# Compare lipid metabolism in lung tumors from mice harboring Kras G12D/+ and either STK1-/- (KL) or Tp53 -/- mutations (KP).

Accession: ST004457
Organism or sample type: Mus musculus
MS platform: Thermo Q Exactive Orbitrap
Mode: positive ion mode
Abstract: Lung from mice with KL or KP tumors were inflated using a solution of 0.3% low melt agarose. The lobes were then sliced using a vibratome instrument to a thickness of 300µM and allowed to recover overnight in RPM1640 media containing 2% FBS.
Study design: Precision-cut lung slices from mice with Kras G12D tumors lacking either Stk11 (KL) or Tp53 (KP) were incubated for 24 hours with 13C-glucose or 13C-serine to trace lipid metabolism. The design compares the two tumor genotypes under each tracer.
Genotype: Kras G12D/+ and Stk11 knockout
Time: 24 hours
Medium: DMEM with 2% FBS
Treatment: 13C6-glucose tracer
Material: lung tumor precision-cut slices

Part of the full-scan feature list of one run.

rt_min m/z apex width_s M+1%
16.74 688.718 1.0e6 7 46
16.75 955.851 7.3e6 28 34
16.75 856.739 5.8e6 27 -
16.75 981.867 3.6e6 85 -
16.75 686.712 1.3e6 8 -
16.75 959.745 1.3e6 13 -
16.75 930.755 8.3e6 11 52
16.75 900.713 6.2e6 24 31
16.75 956.798 3.6e6 15 -
16.75 680.691 2.9e6 8 54
16.75 713.639 1.3e6 14 56
16.75 717.653 9.4e5 7 -
16.76 841.802 7.8e6 15 55
16.76 1019.789 7.0e6 13 -
16.76 915.684 2.6e6 21 67
16.76 886.734 1.6e6 15 -
16.76 867.776 1.4e6 15 -
16.76 1077.929 1.1e6 14 -
16.77 1008.895 5.0e6 37 77
16.77 710.629 1.7e6 9 47
16.77 1021.796 1.5e6 9 -
16.77 1058.911 1.1e6 30 -
16.77 1023.740 9.3e5 12 -
16.79 535.508 1.5e6 17 49
16.79 572.540 1.1e6 10 53
16.81 1018.786 9.9e6 13 -
16.81 1020.792 3.1e6 12 -
16.82 899.710 9.8e6 24 -
16.82 882.781 5.5e6 17 -
16.82 696.650 1.3e6 11 -
16.82 830.760 5.4e6 18 60
16.82 885.731 2.4e6 14 -
16.83 522.524 1.8e6 7 48
16.84 647.574 2.3e6 16 42
16.85 725.694 1.6e6 16 54
16.85 642.618 1.4e6 15 -
16.85 883.785 1.3e6 18 -
16.85 505.498 1.3e6 7 40
16.86 1731.538 1.2e6 9 -
16.86 661.613 9.3e5 17 -
16.87 972.782 2.7e6 13 -
16.87 936.776 9.6e5 21 -
16.88 1736.494 1.0e6 15 104
16.88 863.750 1.0e6 18 -
16.89 904.797 2.4e6 19 -
16.89 1732.542 1.2e6 16 -
16.91 577.519 2.6e6 28 -
16.92 916.808 1.5e6 15 -
16.93 599.503 1.1e6 13 -
16.94 886.785 2.3e6 21 -
16.95 924.713 7.3e6 14 29
16.95 895.716 4.3e6 20 53
16.95 881.747 4.1e6 19 -
16.95 878.798 3.0e6 20 -
16.95 601.519 2.2e6 21 47
16.95 939.684 1.9e6 16 86
16.95 576.507 1.3e6 19 -
16.96 905.800 1.6e6 15 -
16.96 917.812 9.1e5 16 -
16.96 722.666 1.5e6 11 -
16.96 900.765 1.1e6 4 -
16.97 891.776 1.2e6 15 64
16.98 578.523 1.2e6 18 -
16.98 877.714 9.5e5 23 -
16.99 824.713 1.7e6 11 63
16.99 647.503 1.0e6 21 -
17.00 554.513 1.1e6 8 -
17.01 904.775 7.8e6 29 65
17.01 719.653 4.6e6 17 -
17.01 1651.475 1.0e6 5 115
17.03 908.761 2.2e6 29 -
17.03 832.739 9.6e6 33 61
17.03 718.650 8.0e6 17 -
17.03 887.788 1.5e6 21 -
17.03 573.488 1.3e6 27 -
17.03 805.760 1.2e6 25 -
17.04 739.655 2.1e6 9 58
17.07 720.656 1.5e6 17 -
17.07 801.747 9.6e5 13 -
17.08 688.603 1.1e7 13 51
17.08 799.678 9.0e6 28 58
17.08 819.727 6.5e6 19 24
17.08 736.645 1.6e6 7 43
17.08 550.491 1.3e6 7 -
17.08 804.757 1.1e6 10 -
17.08 693.558 1.0e6 13 -
17.08 1576.369 8.9e5 5 -
17.09 1004.864 3.7e6 38 83
17.09 521.456 2.2e6 28 38
17.09 815.653 1.8e6 15 51
17.09 824.734 1.6e6 14 57
17.10 524.475 1.4e6 24 17
17.10 1571.414 9.4e5 12 140
17.10 850.729 9.2e5 10 -
17.10 549.488 2.6e6 19 -
17.12 818.723 9.8e6 20 -
17.12 523.472 3.2e6 24 -
17.12 979.773 9.1e5 9 -
17.13 976.823 2.7e6 29 -
17.13 1024.833 1.5e6 40 -
17.14 898.749 2.5e6 10 58
17.14 912.793 1.2e6 15 -
17.15 890.671 3.4e6 15 -
17.15 803.754 1.0e6 15 -
17.16 974.817 1.1e7 34 -
17.16 623.503 1.2e6 17 -
17.16 851.713 9.5e5 9 -
17.17 910.761 1.5e6 13 -
17.17 1025.837 1.4e6 28 -
17.17 962.853 1.1e6 21 -
17.18 977.827 9.5e5 12 -
17.22 910.786 5.6e6 20 67
17.22 889.668 4.4e6 16 -
17.22 965.699 3.9e6 19 74
17.22 877.768 1.2e6 11 66
17.22 726.618 9.7e5 15 67
17.23 975.820 8.2e6 30 -
17.23 986.793 1.7e6 14 60
17.23 879.774 1.5e6 14 -
17.23 748.527 1.3e6 10 45
17.23 680.655 1.2e6 8 -
17.23 917.792 1.1e6 23 61
17.24 806.760 2.6e6 22 -
17.27 916.687 2.0e6 15 -
17.27 974.781 1.6e6 15 77
17.28 901.716 2.5e6 17 -
17.29 854.760 1.5e6 20 76
17.30 998.818 4.1e6 24 75
17.30 722.666 9.1e5 9 37
17.30 884.843 1.9e6 16 -
17.30 902.720 9.6e5 12 48
17.31 906.755 8.5e6 30 69
17.31 898.768 4.6e6 13 28
17.31 956.770 2.9e6 20 64
17.31 1424.392 2.2e6 13 122
17.31 807.764 2.0e6 23 34
17.31 816.656 1.1e6 9 39
17.31 936.777 1.0e6 11 -
17.36 885.847 1.3e6 14 35
17.37 856.740 4.5e6 16 61
17.37 935.804 1.3e6 30 -
17.37 928.814 9.1e5 20 -
17.39 941.872 9.5e5 30 -
17.40 929.757 5.5e6 27 -
17.40 912.838 4.7e6 25 53
17.40 937.841 2.1e6 24 -
17.40 999.741 1.9e6 18 63
17.40 563.540 9.7e5 26 -
17.42 954.760 1.9e6 16 -
17.42 765.671 1.4e6 13 61
17.43 986.902 2.8e6 27 -
17.44 864.829 1.0e6 22 -
17.44 724.528 1.7e6 13 53
17.44 940.869 1.2e6 30 -
17.46 862.823 4.5e6 30 68
17.46 953.757 2.6e6 16 -
17.47 899.790 7.7e6 22 -
17.47 875.710 6.3e6 46 -
17.47 936.838 2.7e6 23 -
17.47 863.790 2.2e6 23 34
17.47 783.727 1.3e6 13 -
17.47 768.666 9.6e5 12 -
17.48 1007.883 1.6e6 20 -
17.48 891.684 1.6e6 19 60
17.48 877.716 1.2e6 19 -
17.50 856.776 8.8e6 19 -
17.50 862.787 3.5e6 21 -
17.51 876.714 4.1e6 43 -
17.51 858.782 1.7e6 17 30
17.51 990.885 1.2e6 19 75
17.52 928.735 1.2e6 15 -
17.53 857.779 5.8e6 18 -
17.53 941.699 4.3e6 16 64
17.53 782.723 2.3e6 15 -
17.53 861.732 9.7e5 18 -
17.54 906.790 1.4e6 19 82
17.57 752.728 2.2e6 18 61
17.57 903.743 1.2e6 20 -
17.57 675.678 9.1e5 16 -
17.57 962.792 1.7e6 21 65
17.57 839.749 9.1e5 17 -
17.57 943.707 8.9e5 14 -
17.58 950.781 1.9e6 9 70
17.59 774.713 4.4e6 18 -
17.59 858.755 3.0e6 19 -
17.59 800.713 2.1e6 13 54
17.60 883.758 7.2e6 16 -
17.60 886.823 3.9e6 20 63
17.60 903.811 1.4e6 15 -
17.61 1006.879 1.9e6 31 -
17.61 892.833 1.6e6 24 62
17.61 599.503 9.3e5 14 -
17.63 882.755 1.1e7 17 -
17.63 951.819 3.9e6 23 41
17.63 775.716 2.6e6 17 34
17.63 935.746 1.8e6 17 74
17.63 623.504 1.1e6 13 45
17.63 888.829 9.7e5 14 -
17.64 859.758 1.9e6 18 35
17.64 972.785 3.9e6 15 -
